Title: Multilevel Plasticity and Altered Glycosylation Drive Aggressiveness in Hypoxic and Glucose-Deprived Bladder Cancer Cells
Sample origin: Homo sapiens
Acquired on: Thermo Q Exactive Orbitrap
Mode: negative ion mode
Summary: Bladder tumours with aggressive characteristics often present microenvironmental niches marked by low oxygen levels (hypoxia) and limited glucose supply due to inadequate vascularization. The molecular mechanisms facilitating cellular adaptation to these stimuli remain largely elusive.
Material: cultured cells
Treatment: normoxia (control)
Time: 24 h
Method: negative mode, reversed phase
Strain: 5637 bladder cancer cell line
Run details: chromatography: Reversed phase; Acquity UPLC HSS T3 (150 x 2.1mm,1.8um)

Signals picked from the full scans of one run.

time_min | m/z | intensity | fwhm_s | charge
0.80 | 268.802 | 5.8e6 | 5 | -
0.80 | 270.799 | 3.8e6 | 5 | -
0.80 | 266.805 | 3.7e6 | 5 | -
0.80 | 131.045 | 3.2e6 | 5 | -
0.80 | 132.867 | 2.1e6 | 6 | -
0.80 | 134.864 | 1.1e6 | 5 | -
0.80 | 154.062 | 9.2e5 | 6 | -
0.80 | 236.866 | 7.4e5 | 6 | -
0.82 | 197.808 | 1.3e8 | 18 | -
0.82 | 160.842 | 8.1e7 | 10 | -
0.82 | 162.839 | 7.5e7 | 10 | -
0.82 | 199.805 | 6.0e7 | 18 | -
0.82 | 215.033 | 5.9e7 | 5 | 1
0.82 | 132.029 | 4.4e7 | 6 | 1
0.82 | 146.045 | 4.1e7 | 6 | 1
0.82 | 92.927 | 3.3e7 | 6 | -
0.82 | 94.924 | 2.3e7 | 5 | -
0.82 | 124.007 | 1.7e7 | 6 | -
0.82 | 201.802 | 1.3e7 | 17 | -
0.82 | 168.043 | 1.1e7 | 7 | 1
0.82 | 218.036 | 8.2e6 | 7 | -
0.82 | 189.989 | 5.4e6 | 5 | -
0.82 | 204.004 | 5.2e6 | 5 | -
0.82 | 158.846 | 4.9e6 | 13 | -
0.82 | 212.887 | 4.8e6 | 11 | -
0.82 | 195.051 | 4.8e6 | 5 | 1
0.82 | 152.883 | 4.8e6 | 6 | -
0.82 | 181.966 | 4.6e6 | 5 | -
0.82 | 150.886 | 4.4e6 | 5 | -
0.82 | 96.921 | 4.2e6 | 5 | -
0.82 | 108.901 | 4.1e6 | 6 | -
0.82 | 220.033 | 3.0e6 | 7 | -
0.82 | 275.055 | 2.9e6 | 5 | -
0.82 | 110.898 | 2.8e6 | 6 | -
0.82 | 210.842 | 2.6e6 | 5 | -
0.82 | 270.846 | 2.5e6 | 6 | -
0.82 | 272.843 | 2.5e6 | 6 | -
0.82 | 196.811 | 2.3e6 | 17 | -
0.82 | 208.845 | 2.1e6 | 5 | -
0.82 | 225.987 | 2.0e6 | 5 | -
0.82 | 80.974 | 1.9e6 | 12 | -
0.82 | 191.986 | 1.7e6 | 5 | -
0.82 | 88.039 | 1.6e6 | 6 | -
0.82 | 206.002 | 1.6e6 | 3 | -
0.82 | 183.963 | 1.5e6 | 5 | -
0.82 | 286.820 | 1.3e6 | 3 | -
0.82 | 211.971 | 1.3e6 | 5 | -
0.82 | 286.971 | 1.1e6 | 11 | -
0.82 | 234.869 | 1.1e6 | 6 | -
0.82 | 82.971 | 9.5e5 | 12 | -
0.82 | 102.055 | 9.4e5 | 3 | -
0.82 | 118.050 | 9.4e5 | 5 | -
0.82 | 269.930 | 9.3e5 | 5 | -
0.82 | 228.861 | 8.8e5 | 7 | -
0.82 | 126.002 | 8.6e5 | 6 | -
0.82 | 217.048 | 8.6e5 | 3 | -
0.82 | 165.040 | 8.4e5 | 5 | -
0.82 | 395.954 | 8.0e5 | 5 | -
0.82 | 145.061 | 8.0e5 | 5 | -
0.82 | 301.926 | 7.5e5 | 5 | -
0.82 | 274.841 | 7.5e5 | 3 | -
0.82 | 227.984 | 7.3e5 | 6 | -
0.84 | 154.928 | 1.8e7 | 13 | -
0.84 | 132.945 | 8.1e6 | 11 | -
0.84 | 156.925 | 6.4e6 | 13 | -
0.84 | 308.100 | 3.2e6 | 6 | 1
0.84 | 280.036 | 3.2e6 | 11 | 1
0.84 | 251.990 | 2.0e6 | 8 | -
0.84 | 170.902 | 1.9e6 | 12 | -
0.84 | 332.847 | 1.7e6 | 11 | -
0.84 | 243.967 | 1.6e6 | 7 | -
0.84 | 266.005 | 1.6e6 | 7 | -
0.84 | 136.917 | 1.5e6 | 12 | -
0.84 | 256.060 | 1.1e6 | 4 | -
0.84 | 259.809 | 9.6e5 | 11 | -
0.84 | 334.844 | 9.4e5 | 12 | -
0.84 | 348.821 | 9.3e5 | 11 | -
0.84 | 257.812 | 9.2e5 | 13 | -
0.84 | 290.862 | 7.9e5 | 12 | -
0.84 | 322.046 | 7.7e5 | 6 | -
0.86 | 346.057 | 1.7e7 | 5 | 1
0.86 | 323.029 | 1.3e7 | 8 | 1
0.86 | 134.943 | 2.5e6 | 12 | -
0.86 | 404.016 | 2.1e6 | 5 | -
0.86 | 185.022 | 1.5e6 | 5 | -
0.86 | 662.104 | 1.1e6 | 5 | -
0.86 | 540.055 | 9.6e5 | 6 | -
0.86 | 380.988 | 9.2e5 | 5 | -
0.88 | 133.013 | 3.8e7 | 5 | -
0.88 | 135.030 | 1.8e7 | 5 | -
0.88 | 267.074 | 1.1e7 | 4 | 1
0.88 | 151.025 | 6.3e6 | 4 | 1
0.88 | 303.051 | 6.2e6 | 4 | -
0.88 | 426.037 | 4.5e6 | 4 | 1
0.88 | 320.063 | 4.3e6 | 5 | 1
0.88 | 128.034 | 3.4e6 | 10 | -
0.88 | 111.019 | 3.3e6 | 7 | -
0.88 | 404.055 | 3.2e6 | 4 | -
0.88 | 198.808 | 3.0e6 | 15 | 1
0.88 | 115.003 | 2.4e6 | 5 | -
